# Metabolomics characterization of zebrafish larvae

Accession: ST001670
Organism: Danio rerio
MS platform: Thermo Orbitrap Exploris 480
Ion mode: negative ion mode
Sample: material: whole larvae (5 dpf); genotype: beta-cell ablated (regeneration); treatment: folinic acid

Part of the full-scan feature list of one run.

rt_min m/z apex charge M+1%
7.91 384.115 2.5e5 1 13
7.91 387.114 2.4e5 1 16
7.91 90.706 2.0e5 - -
7.91 179.038 1.8e5 - -
7.91 888.297 1.7e5 3 84
7.91 90.650 1.5e5 - -
7.91 863.824 1.4e5 2 148
7.91 844.345 1.1e5 2 122
7.91 812.828 1.1e5 2 152
7.91 754.307 9.5e4 - -
7.91 863.323 6.6e4 - -
7.91 458.226 6.6e4 - -
7.91 90.594 6.5e4 - -
7.91 176.949 6.0e4 - -
7.92 837.341 8.3e4 2 165
7.93 813.832 3.3e5 - -
7.93 120.032 2.2e5 - -
7.93 140.986 1.6e5 - -
7.93 806.331 9.8e4 2 131
7.93 361.038 7.7e4 - -
7.93 202.090 6.5e4 - -
7.93 810.745 6.4e4 2 53
7.93 377.086 6.1e4 - -
7.94 761.757 2.4e5 2 65
7.94 357.178 2.0e5 1 19
7.94 451.126 1.6e5 - -
7.94 711.233 8.2e4 2 77
7.94 791.767 8.1e4 - -
7.96 353.149 2.1e5 - -
7.96 88.004 1.5e5 - -
7.96 365.051 8.3e4 - -
7.96 318.169 8.1e4 - -
7.97 179.056 6.2e5 1 7
7.97 239.077 5.5e5 1 9
7.97 222.062 5.4e5 1 8
7.97 898.370 2.0e5 2 161
7.97 225.061 1.9e5 1 8
7.97 413.170 1.3e5 - -
7.97 302.147 1.3e5 1 17
7.97 157.087 7.8e4 - -
7.97 277.033 7.1e4 - -
7.97 229.094 6.5e4 - -
7.97 399.155 6.1e4 - -
7.98 899.374 5.8e5 - -
7.98 274.141 5.3e5 1 12
7.98 120.032 2.0e5 - -
7.98 897.869 1.1e5 - -
7.99 88.004 1.7e5 - -
8.00 288.169 1.7e5 - -
8.03 288.131 2.8e5 1 12
8.04 842.783 9.1e4 2 58
8.05 252.039 1.4e5 - -
8.05 270.003 7.3e4 - -
8.06 286.189 1.1e5 1 18
8.06 485.161 8.9e4 - -
8.07 120.032 1.9e5 1 5
8.08 85.004 4.5e5 - -
8.10 121.030 2.3e5 - -
8.13 258.182 1.8e5 1 16
8.13 120.032 1.8e5 - -
8.13 266.088 8.7e4 1 17
8.13 239.115 8.0e4 - -
8.14 124.002 2.1e5 - -
8.15 119.035 3.7e5 - -
8.15 222.135 1.9e5 1 11
8.17 127.001 2.4e5 - -
8.18 205.119 7.3e4 - -
8.19 121.030 2.2e5 - -
8.19 120.032 2.0e5 - -
8.19 337.001 9.8e4 - -
8.20 244.093 3.1e5 - -
8.20 235.076 8.5e4 - -
8.20 247.093 7.2e4 - -
8.21 85.004 6.3e5 - -
8.21 267.079 9.0e4 - -
8.21 343.074 6.9e4 - -
8.21 243.090 6.2e4 - -
8.22 319.037 1.6e5 - -
8.23 197.102 4.4e5 - -
8.23 220.088 2.0e5 - -
8.23 296.083 1.2e5 - -
8.25 243.042 2.1e5 1 10
8.25 196.099 7.7e4 - -
8.27 124.002 2.7e5 - -
8.27 120.032 2.2e5 - -
8.27 272.173 8.4e4 - -
8.27 202.066 6.7e4 - -
8.29 101.024 1.5e5 - -
8.29 98.025 8.7e4 - -
8.33 78.959 1.7e5 - -
8.35 121.030 2.2e5 - -
8.35 101.024 1.3e5 - -
8.35 689.295 9.7e4 - -
8.36 194.906 4.4e5 - -
8.36 195.906 7.3e4 - -
8.36 232.130 6.5e4 - -
8.38 85.004 5.1e5 - -
8.38 88.004 1.4e5 - -
8.39 103.015 1.0e5 - -
8.41 124.002 3.0e5 - -
